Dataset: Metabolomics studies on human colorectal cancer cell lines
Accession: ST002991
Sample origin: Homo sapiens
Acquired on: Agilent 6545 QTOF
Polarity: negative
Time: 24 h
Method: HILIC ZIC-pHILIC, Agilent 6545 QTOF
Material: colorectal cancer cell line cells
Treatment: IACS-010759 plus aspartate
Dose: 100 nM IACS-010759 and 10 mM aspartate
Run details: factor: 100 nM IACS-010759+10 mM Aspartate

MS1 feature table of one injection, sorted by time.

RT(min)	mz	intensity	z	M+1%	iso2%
16.64	204.069	2.4e3	-	-	-
16.64	326.030	2.3e3	-	-	-
16.64	483.730	2.3e3	-	-	-
16.65	177.035	1.0e4	-	-	-
16.65	130.062	6.1e3	-	-	-
16.65	130.077	3.5e3	-	-	-
16.67	797.225	3.0e3	1	48	-
16.67	1125.284	2.7e3	-	-	-
16.67	468.152	2.6e3	-	-	-
16.68	288.085	9.9e3	-	-	-
16.68	210.106	4.1e3	-	-	-
16.68	204.052	3.9e3	-	-	-
16.68	1147.265	2.5e3	1	47	-
16.68	310.124	2.4e3	-	-	-
16.69	260.107	5.8e3	-	-	-
16.69	840.186	4.1e3	1	38	-
16.69	243.081	2.5e3	-	-	-
16.69	265.102	2.5e3	-	-	-
16.70	796.223	8.3e3	-	-	-
16.70	206.012	3.0e3	-	-	-
16.71	162.023	8.7e3	-	-	-
16.71	818.206	5.9e3	1	33	21
16.71	113.037	4.5e3	-	-	-
16.71	243.061	3.4e3	-	-	-
16.71	1001.269	2.8e3	-	-	-
16.71	862.167	2.7e3	-	-	-
16.71	99.045	2.5e3	-	-	-
16.72	511.123	7.4e3	1	26	-
16.72	468.127	5.0e3	-	-	-
16.72	162.040	4.5e3	-	-	-
16.72	382.099	3.9e3	-	-	-
16.72	110.985	2.3e3	-	-	-
16.72	331.000	2.1e3	-	-	-
16.72	238.126	2.1e3	-	-	-
16.73	489.141	1.1e4	1	21	-
16.73	533.106	3.2e3	-	-	-
16.73	295.092	2.9e3	-	-	-
16.73	1023.250	2.2e3	-	-	-
16.73	979.285	2.0e3	-	-	-
16.73	435.104	2.0e3	-	-	-
